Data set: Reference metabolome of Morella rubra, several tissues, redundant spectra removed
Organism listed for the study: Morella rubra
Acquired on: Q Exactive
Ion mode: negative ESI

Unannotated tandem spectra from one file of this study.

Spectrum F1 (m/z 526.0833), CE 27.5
61.9870, 0.048
119.0244, 0.024
151.0030, 0.087
178.9988, 0.042
243.0319, 0.037
255.0290, 0.127
270.0177, 0.028
271.0244, 0.402
272.0291, 0.050
287.0193, 0.074
300.0275, 0.392
301.0338, 0.226
316.0220, 0.386
317.0277, 0.080
420.1501, 0.026
463.0883, 1.000
464.0345, 0.033
464.0894, 0.153

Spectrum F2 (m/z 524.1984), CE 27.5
61.9870, 1.000

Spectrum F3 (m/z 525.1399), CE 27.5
57.0332, 0.144
83.0126, 0.065
109.0284, 0.050
125.0233, 1.000
126.0265, 0.045
135.0441, 0.043
137.0234, 0.443
139.0390, 0.039
161.0235, 0.338
165.0184, 0.057
177.0551, 0.086
219.0653, 0.040
261.0765, 0.088
287.0556, 0.055
301.0348, 0.063
305.0664, 0.207
343.1180, 0.088
463.0891, 0.067

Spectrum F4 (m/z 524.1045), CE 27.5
59.0125, 0.021
61.9870, 1.000
70.0454, 0.026
125.0233, 0.072
137.0233, 0.025
164.0473, 0.025
165.0188, 0.021
243.0300, 0.041
271.0237, 0.048
285.0397, 0.046
299.0214, 0.020
314.0432, 0.145
315.0504, 0.098
461.1089, 0.238
462.1140, 0.036

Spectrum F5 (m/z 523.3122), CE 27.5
59.0125, 0.101
61.9870, 0.128
71.0125, 0.191
85.0283, 0.054
87.0075, 0.036
89.0232, 0.050
101.0233, 0.077
113.0234, 0.033
125.0235, 0.078
135.0441, 0.033
150.0313, 0.035
163.0392, 0.034
269.2117, 0.037
287.2228, 0.321
431.2647, 1.000
432.2674, 0.132
449.2758, 0.407
450.2788, 0.056

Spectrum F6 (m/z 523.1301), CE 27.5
59.0125, 0.134
71.0125, 0.080
85.0282, 0.095
87.0075, 0.035
89.0233, 0.062
101.0232, 0.047
123.0078, 0.130
125.0233, 0.126
139.0029, 0.034
151.0027, 0.131
169.0134, 0.392
181.0163, 0.042
191.0194, 0.071
191.0554, 0.120
211.0243, 0.111
271.0460, 0.102
331.0670, 1.000
332.0708, 0.085

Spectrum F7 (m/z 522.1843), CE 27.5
59.0125, 0.035
61.9870, 1.000
71.0125, 0.039
89.0232, 0.042
121.0285, 0.117
122.0318, 0.044
125.0234, 0.029
293.0877, 0.020
294.0913, 0.021

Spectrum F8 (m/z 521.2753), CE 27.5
117.0335, 0.172
119.0491, 0.582
120.0526, 0.032
121.0283, 0.051
133.0282, 0.032
135.0441, 0.069
145.0285, 1.000
146.0315, 0.046
161.0235, 0.127
163.0392, 0.576
221.1899, 0.083
265.1805, 0.051
283.1917, 0.082
301.2019, 0.092
375.2381, 0.051
429.2281, 0.109
447.2388, 0.163
521.2755, 0.772

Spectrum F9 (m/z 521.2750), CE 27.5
117.0335, 0.185
119.0491, 0.596
121.0285, 0.045
133.0285, 0.046
135.0442, 0.068
145.0286, 1.000
146.0320, 0.049
161.0236, 0.166
163.0392, 0.531
179.0340, 0.031
221.1907, 0.089
265.1800, 0.047
283.1913, 0.089
301.2020, 0.084
375.2385, 0.040
429.2277, 0.119
447.2392, 0.139
521.2755, 0.864

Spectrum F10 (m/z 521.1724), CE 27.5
59.0125, 0.052
71.0125, 0.033
75.0074, 0.321
81.0334, 0.031
109.0285, 0.055
123.0075, 0.031
125.0233, 0.045
127.0390, 0.052
143.0339, 0.073
153.0181, 0.032
161.0443, 0.031
169.0132, 0.069
171.0294, 0.110
179.0553, 1.000
180.0584, 0.035
189.0396, 0.129
191.0554, 0.053
331.0669, 0.224

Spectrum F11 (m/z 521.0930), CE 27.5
59.0125, 0.928
71.0125, 1.000
73.0282, 0.311
83.0127, 0.144
85.0283, 0.343
89.0232, 0.769
99.0076, 0.169
101.0232, 0.728
113.0233, 0.421
119.0338, 0.212
151.0027, 0.269
161.0447, 0.207
178.9979, 0.250
271.0240, 0.157
287.0192, 0.224
315.0142, 0.449
389.2176, 0.659
521.0966, 0.256

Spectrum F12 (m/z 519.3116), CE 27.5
55.0175, 0.016
57.0332, 0.029
70.0545, 0.029
79.0175, 0.034
99.0803, 0.050
123.0804, 0.028
149.0594, 0.043
167.0704, 0.419
168.0740, 0.020
171.0442, 0.020
179.0344, 0.022
193.0498, 0.045
194.0573, 0.025
253.1228, 0.032
297.1130, 0.151
298.1168, 0.017
460.1865, 0.023
519.3108, 1.000

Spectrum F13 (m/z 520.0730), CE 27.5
57.0331, 0.022
61.9869, 0.029
125.0233, 0.678
126.0269, 0.020
161.0237, 0.044
169.0133, 1.000
170.0173, 0.040
193.0136, 0.024
305.0668, 0.047
457.0779, 0.077

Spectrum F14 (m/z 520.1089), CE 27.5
125.0234, 0.227
137.0234, 0.122
163.0023, 0.112
164.0108, 0.389
177.0184, 0.399
186.0186, 0.175
202.9980, 0.268
204.0293, 0.292
230.0088, 0.433
287.0198, 0.155
333.0248, 0.134
338.0300, 0.119
355.0672, 0.174
356.0396, 0.165
368.0992, 0.201
373.0425, 0.218
394.0773, 1.000
520.1090, 0.619

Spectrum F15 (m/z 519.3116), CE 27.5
57.0332, 0.042
79.0176, 0.047
99.0804, 0.016
123.0805, 0.028
149.0598, 0.062
167.0703, 0.076
171.0446, 0.025
179.0337, 0.030
183.0804, 0.019
193.0499, 0.099
194.0576, 0.033
253.1231, 0.078
273.1858, 0.017
297.1131, 0.307
298.1166, 0.029
317.1757, 0.039
475.3174, 0.020
519.3113, 1.000

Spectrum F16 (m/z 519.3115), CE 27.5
57.0332, 0.035
79.0176, 0.036
99.0802, 0.018
123.0803, 0.055
149.0596, 0.055
167.0705, 0.072
171.0440, 0.016
179.0343, 0.021
193.0497, 0.077
194.0568, 0.024
205.1226, 0.020
249.1125, 0.036
253.1228, 0.050
297.1130, 0.220
298.1161, 0.025
387.2166, 0.034
475.3213, 0.027
519.3109, 1.000

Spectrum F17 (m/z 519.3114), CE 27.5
57.0332, 0.023
70.0579, 0.017
79.0175, 0.028
99.0803, 0.022
123.0803, 0.050
149.0599, 0.038
167.0704, 0.125
179.0339, 0.036
193.0496, 0.041
194.0576, 0.051
205.1226, 0.039
226.0469, 0.016
249.1129, 0.055
253.1233, 0.039
297.1128, 0.133
298.1185, 0.017
475.3205, 0.048
519.3110, 1.000

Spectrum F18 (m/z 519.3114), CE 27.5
57.0333, 0.038
79.0175, 0.024
99.0803, 0.016
123.0806, 0.030
149.0596, 0.042
167.0704, 0.097
171.0444, 0.014
179.0344, 0.012
183.0804, 0.008
193.0498, 0.060
194.0568, 0.017
211.1116, 0.009
253.1228, 0.036
297.1131, 0.149
298.1170, 0.017
387.2167, 0.026
475.3202, 0.013
519.3111, 1.000

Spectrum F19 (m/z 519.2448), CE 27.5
59.0125, 0.291
71.0125, 0.395
73.0282, 0.132
83.0126, 0.056
85.0282, 0.137
89.0232, 0.272
99.0076, 0.088
101.0232, 0.289
113.0233, 0.127
119.0341, 0.058
125.0234, 0.069
149.0445, 0.061
225.1491, 0.065
287.0199, 0.287
331.0092, 0.067
357.1339, 0.074
387.2024, 0.348
519.2445, 1.000

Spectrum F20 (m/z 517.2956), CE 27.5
135.0805, 0.021
165.0547, 0.085
179.0705, 0.069
180.0784, 0.061
191.0346, 0.020
207.0655, 0.067
208.0733, 0.058
355.2275, 0.040
411.2537, 1.000
412.2572, 0.155
517.2955, 0.327

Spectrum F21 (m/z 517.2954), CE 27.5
57.0333, 0.031
79.0176, 0.042
123.0805, 0.025
149.0597, 0.064
165.0549, 0.053
167.0703, 0.077
171.0435, 0.026
179.0341, 0.022
179.0700, 0.042
193.0496, 0.091
194.0574, 0.024
207.0652, 0.049
253.1232, 0.077
297.1130, 0.336
298.1162, 0.043
411.2539, 0.324
412.2571, 0.057
517.2955, 1.000

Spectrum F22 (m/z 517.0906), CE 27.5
57.0332, 0.108
83.0125, 0.033
105.0335, 0.045
125.0233, 1.000
126.0267, 0.038
134.0362, 0.037
137.0234, 0.081
139.0390, 0.023
161.0235, 0.406
165.0183, 0.050
167.0344, 0.028
175.0391, 0.024
177.0552, 0.041
193.0499, 0.150
269.0447, 0.027
287.0560, 0.124
305.0667, 0.168
306.0746, 0.023

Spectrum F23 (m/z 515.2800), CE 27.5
55.0176, 0.075
121.0285, 0.054
145.0283, 0.035
167.0703, 0.024
177.0548, 0.051
192.0787, 0.068
297.1136, 0.054
337.2530, 0.032
339.1965, 0.225
381.2440, 0.083
393.2419, 0.051
401.2481, 0.197
402.2522, 0.029
409.2377, 0.128
453.2791, 0.043
459.2896, 0.027
471.2896, 0.026
515.2798, 1.000

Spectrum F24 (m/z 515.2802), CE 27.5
55.0176, 0.044
137.0599, 0.030
252.0795, 0.042
267.1022, 0.061
277.0878, 0.023
277.2171, 0.050
278.0949, 0.024
278.2206, 0.066
279.1028, 0.033
279.2236, 0.050
280.0737, 0.029
281.0817, 0.037
295.0974, 0.261
296.1018, 0.032
370.2149, 0.033
430.2125, 0.023
445.2387, 0.128
515.2801, 1.000

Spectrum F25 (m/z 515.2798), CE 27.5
55.0176, 0.049
121.0282, 0.038
166.0624, 0.021
167.0701, 0.023
177.0547, 0.047
192.0777, 0.040
297.1128, 0.039
337.2535, 0.032
339.1962, 0.176
340.1976, 0.021
381.2434, 0.062
401.2482, 0.219
402.2506, 0.030
409.2380, 0.121
453.2787, 0.028
459.2915, 0.021
471.2899, 0.031
515.2794, 1.000

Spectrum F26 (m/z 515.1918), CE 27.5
57.0332, 0.125
83.0125, 0.043
105.0334, 0.044
125.0233, 1.000
126.0266, 0.031
137.0234, 0.123
149.0233, 0.056
161.0234, 0.423
165.1276, 0.037
177.0551, 0.034
183.1382, 0.146
201.0548, 0.021
227.1283, 0.253
269.0453, 0.087
287.0559, 0.093
305.0661, 0.049
377.1598, 0.023

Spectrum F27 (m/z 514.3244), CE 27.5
61.9870, 1.000
454.3377, 0.021

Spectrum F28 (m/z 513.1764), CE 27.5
57.0332, 0.118
61.9870, 0.058
83.0127, 0.040
105.0334, 0.045
125.0233, 1.000
126.0268, 0.037
137.0234, 0.130
149.0235, 0.057
161.0235, 0.427
162.0269, 0.023
177.0550, 0.040
181.1224, 0.050
201.0552, 0.021
225.1127, 0.179
269.0456, 0.110
287.0558, 0.099
305.0654, 0.027

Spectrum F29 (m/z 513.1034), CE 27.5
57.0332, 0.105
109.0283, 0.087
111.0074, 0.084
121.0283, 0.128
123.0074, 0.098
125.0234, 1.000
137.0234, 0.263
153.0184, 0.096
161.0235, 0.288
165.0188, 0.186
166.0264, 0.105
167.0341, 0.082
169.0135, 0.207
175.0392, 0.101
177.0188, 0.107
191.0341, 0.119
203.0345, 0.094
233.0449, 0.114

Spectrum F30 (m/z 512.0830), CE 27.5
111.0076, 0.322
123.0079, 0.207
125.0232, 1.000
137.0234, 0.430
139.0029, 0.278
141.0179, 0.180
153.0182, 0.485
161.0231, 0.183
164.0340, 0.189
166.9976, 0.335
169.0132, 0.578
177.0180, 0.199
178.9971, 0.193
180.0292, 0.394
206.0089, 0.265
269.0448, 0.164
342.0609, 0.152
360.0710, 0.350

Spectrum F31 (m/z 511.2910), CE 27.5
83.0489, 0.041
163.1118, 0.040
165.1277, 0.097
183.1382, 1.000
184.1415, 0.052
209.1176, 0.691
210.1209, 0.046
227.1284, 0.188
301.1656, 0.059
393.2651, 0.020
511.2914, 0.101

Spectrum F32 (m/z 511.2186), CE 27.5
61.9870, 0.037
117.0334, 0.068
119.0491, 0.519
120.0526, 0.026
125.0234, 0.063
145.0285, 0.334
161.0236, 0.025
163.0392, 1.000
164.0426, 0.049
349.1653, 0.098
365.1810, 0.036
391.1754, 0.039

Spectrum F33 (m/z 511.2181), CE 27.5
80.9638, 0.060
119.0492, 0.858
120.0524, 0.034
145.0285, 0.089
163.0392, 1.000
164.0426, 0.049
325.0930, 0.048
349.1660, 0.032

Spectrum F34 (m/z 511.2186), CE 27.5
57.0332, 0.040
61.9871, 0.032
117.0335, 0.083
119.0492, 0.544
120.0527, 0.023
125.0235, 0.284
137.0235, 0.021
145.0286, 0.475
146.0320, 0.021
161.0237, 0.118
163.0393, 1.000
164.0424, 0.056
269.0454, 0.022
287.0565, 0.036
349.1657, 0.132
365.1808, 0.027
391.1758, 0.049

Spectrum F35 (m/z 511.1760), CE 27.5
55.0175, 0.033
57.0332, 0.076
79.0176, 0.126
81.0333, 0.023
99.0803, 0.092
125.0234, 0.034
149.0599, 0.156
167.0704, 0.510
171.0443, 0.076
173.0962, 0.027
183.0808, 0.023
193.0499, 0.202
213.0553, 0.038
253.1232, 0.152
297.1131, 1.000
298.1163, 0.099
343.0972, 0.100
511.1759, 0.651

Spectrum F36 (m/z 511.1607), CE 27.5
57.0332, 0.131
61.9870, 0.022
83.0125, 0.034
105.0334, 0.043
125.0233, 1.000
126.0267, 0.029
137.0234, 0.050
161.0235, 0.458
162.0269, 0.020
177.0548, 0.038
269.0452, 0.055
287.0560, 0.099
305.0666, 0.062

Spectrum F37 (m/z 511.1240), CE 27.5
57.0332, 0.131
83.0126, 0.051
105.0334, 0.041
109.0285, 0.037
125.0234, 1.000
126.0269, 0.032
137.0234, 0.145
149.0237, 0.050
161.0235, 0.363
165.0185, 0.132
167.0342, 0.041
177.0554, 0.039
179.0337, 0.034
190.0260, 0.032
219.0658, 0.033
223.0607, 0.112
287.0558, 0.039
305.0667, 0.290

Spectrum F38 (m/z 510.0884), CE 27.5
61.9870, 1.000
84.0077, 0.025
120.9954, 0.210
125.0232, 0.035
151.0029, 0.034
178.9973, 0.028
205.0141, 0.021
222.0406, 0.023
227.0348, 0.310
255.0298, 0.447
256.0357, 0.079
284.0005, 0.025
284.0326, 0.677
285.0390, 0.189
447.0929, 0.834
448.0951, 0.110

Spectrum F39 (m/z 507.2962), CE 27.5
117.0335, 0.212
119.0491, 0.320
121.0285, 0.034
145.0285, 1.000
146.0319, 0.045
163.0392, 0.214
287.2228, 0.083
415.2486, 0.150
416.2530, 0.028
433.2592, 0.208
434.2627, 0.035
507.2962, 0.690

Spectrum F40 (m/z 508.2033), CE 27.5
61.9870, 1.000

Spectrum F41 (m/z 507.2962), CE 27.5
117.0335, 0.212
119.0491, 0.320
121.0285, 0.034
145.0285, 1.000
146.0319, 0.045
163.0392, 0.214
287.2228, 0.083
415.2486, 0.150
416.2530, 0.028
433.2592, 0.208
434.2627, 0.035
507.2962, 0.690

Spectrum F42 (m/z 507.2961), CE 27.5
117.0335, 0.198
119.0492, 0.309
121.0285, 0.037
145.0285, 1.000
146.0319, 0.050
163.0392, 0.224
287.2230, 0.087
415.2490, 0.149
416.2530, 0.020
433.2593, 0.159
434.2623, 0.025
507.2963, 0.590

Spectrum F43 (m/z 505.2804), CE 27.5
117.0334, 0.218
119.0491, 0.345
121.0284, 0.041
145.0285, 1.000
146.0319, 0.048
163.0391, 0.208
285.2069, 0.089
413.2327, 0.130
431.2433, 0.178
432.2465, 0.024
505.2805, 0.632

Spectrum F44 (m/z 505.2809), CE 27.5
117.0335, 0.234
119.0492, 0.333
121.0282, 0.032
145.0285, 1.000
146.0320, 0.038
163.0392, 0.202
285.2073, 0.083
413.2328, 0.151
414.2365, 0.022
431.2437, 0.181
505.2807, 0.666

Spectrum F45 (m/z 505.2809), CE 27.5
117.0335, 0.192
119.0492, 0.304
121.0284, 0.030
145.0285, 1.000
146.0320, 0.052
163.0392, 0.245
285.2072, 0.076
413.2333, 0.146
414.2361, 0.024
431.2435, 0.194
432.2471, 0.026
505.2807, 0.669

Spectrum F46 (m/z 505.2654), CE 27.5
59.0125, 0.412
71.0126, 0.430
73.0282, 0.109
83.0126, 0.035
85.0283, 0.105
89.0232, 0.398
99.0076, 0.104
101.0232, 0.297
113.0233, 0.138
119.0338, 0.084
125.0234, 0.073
131.0340, 0.053
149.0445, 0.131
161.0447, 0.069
191.0556, 0.037
316.0219, 0.056
373.2229, 0.311
505.2654, 1.000

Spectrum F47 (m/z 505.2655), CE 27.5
59.0125, 0.966
71.0125, 0.783
73.0282, 0.275
83.0125, 0.053
85.0282, 0.160
89.0231, 1.000
99.0075, 0.342
101.0232, 0.545
113.0233, 0.201
119.0339, 0.136
125.0234, 0.136
131.0339, 0.197
149.0446, 0.659
161.0445, 0.101
191.0553, 0.158
251.0772, 0.068
373.2233, 0.185
505.2653, 0.965

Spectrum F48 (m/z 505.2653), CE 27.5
59.0125, 0.498
71.0125, 0.448
73.0281, 0.127
83.0125, 0.036
85.0282, 0.111
89.0231, 0.419
99.0075, 0.116
101.0232, 0.307
113.0232, 0.149
119.0338, 0.094
125.0233, 0.062
131.0340, 0.058
149.0445, 0.137
161.0446, 0.090
191.0550, 0.037
293.0876, 0.030
373.2228, 0.232
505.2652, 1.000

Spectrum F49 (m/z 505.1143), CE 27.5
121.0284, 1.000
122.0315, 0.033
145.0286, 0.042
181.0652, 0.031
197.0600, 0.026
225.0551, 0.027
313.0715, 0.056
417.0977, 0.102
505.1147, 0.080

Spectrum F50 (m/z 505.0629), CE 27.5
83.0128, 0.167
85.0283, 0.148
111.0076, 0.441
125.0234, 1.000
129.0182, 0.275
137.0231, 0.248
139.0026, 0.455
141.0185, 0.171
151.0390, 0.123
153.0185, 0.224
154.9981, 0.376
157.0132, 0.183
161.0240, 0.264
165.0188, 0.123
166.9974, 0.274
169.0135, 0.558
177.0187, 0.192
185.0083, 0.163

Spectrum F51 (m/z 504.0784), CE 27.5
57.0332, 0.061
61.9869, 0.241
70.0739, 0.070
83.0126, 0.024
105.0333, 0.022
109.0283, 0.442
123.0076, 0.024
125.0233, 0.442
137.0235, 0.032
139.0387, 0.024
153.0183, 1.000
154.0222, 0.041
161.0236, 0.188
167.0339, 0.027
169.0132, 0.052
287.0548, 0.088
305.0657, 0.067
441.0815, 0.058

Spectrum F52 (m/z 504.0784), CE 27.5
59.0125, 0.037
61.9871, 0.112
71.0125, 0.029
109.0285, 0.094
123.0441, 0.035
125.0234, 0.613
137.0234, 0.073
151.0389, 0.053
169.0134, 1.000
170.0165, 0.038
193.0134, 0.050
203.0709, 0.037
245.0816, 0.058
271.0613, 0.055
289.0717, 0.378
290.0757, 0.035
441.0825, 0.375
442.0851, 0.043

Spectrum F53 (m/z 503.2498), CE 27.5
59.0125, 0.267
71.0125, 0.500
73.0282, 0.190
83.0126, 0.064
85.0282, 0.197
89.0232, 0.179
99.0076, 0.114
101.0232, 0.378
113.0233, 0.178
125.0233, 0.049
131.0340, 0.035
149.0446, 0.050
161.0446, 0.175
209.1540, 0.054
233.0662, 0.044
371.2073, 0.461
372.2109, 0.055
503.2497, 1.000

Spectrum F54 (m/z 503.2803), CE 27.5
79.0178, 0.019
137.0233, 0.017
149.0233, 0.049
150.0313, 0.284
151.0393, 0.040
163.0391, 0.019
178.0263, 0.324
210.0166, 0.034
254.0957, 0.034
257.1905, 0.018
281.0812, 0.033
282.0897, 0.122
286.1938, 0.023
355.2284, 0.018
397.2381, 0.246
398.2412, 0.035
485.2709, 0.022
503.2804, 1.000

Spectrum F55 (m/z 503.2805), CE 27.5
137.0237, 0.036
149.0236, 0.060
150.0313, 0.317
151.0394, 0.091
163.0393, 0.035
176.0471, 0.024
177.0184, 0.020
178.0263, 0.362
210.0164, 0.041
254.0940, 0.046
281.0823, 0.033
282.0896, 0.147
283.0946, 0.029
397.2383, 0.021
461.2701, 0.031
485.2692, 0.069
486.2719, 0.021
503.2804, 1.000

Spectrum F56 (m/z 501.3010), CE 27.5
70.0599, 0.014
99.0805, 0.037
125.0595, 0.009
135.0805, 0.052
151.0391, 0.009
152.0465, 0.011
165.0547, 0.009
166.0623, 0.034
167.0705, 0.215
168.0741, 0.008
177.0549, 0.063
179.0705, 0.115
192.0783, 0.093
211.1124, 0.057
255.1022, 0.123
259.1341, 0.029
387.2696, 0.026
501.3008, 1.000

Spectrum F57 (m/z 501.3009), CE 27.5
99.0804, 0.023
135.0443, 0.014
135.0803, 0.021
149.0597, 0.012
165.0546, 0.014
166.0626, 0.037
167.0706, 0.100
177.0549, 0.166
179.0704, 0.056
191.0699, 0.018
192.0784, 0.209
193.0821, 0.016
205.0864, 0.018
211.1128, 0.017
245.1181, 0.014
255.1022, 0.049
259.1339, 0.072
501.3008, 1.000

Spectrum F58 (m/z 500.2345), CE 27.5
61.9870, 1.000

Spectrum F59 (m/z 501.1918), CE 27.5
55.0175, 0.031
57.0332, 0.084
79.0176, 0.171
99.0803, 0.092
149.0598, 0.201
167.0704, 0.508
171.0443, 0.103
183.0811, 0.034
193.0498, 0.268
253.1231, 0.155
275.1077, 0.030
297.1130, 0.776
298.1165, 0.085
363.1230, 0.056
425.1764, 0.034
469.1651, 0.164
470.1689, 0.029
501.1917, 1.000

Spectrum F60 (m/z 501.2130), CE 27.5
57.0332, 0.117
83.0126, 0.032
105.0334, 0.041
125.0233, 1.000
126.0267, 0.037
137.0234, 0.099
161.0234, 0.432
162.0270, 0.023
177.0548, 0.034
201.0547, 0.020
269.0450, 0.034
287.0557, 0.073
305.0668, 0.038
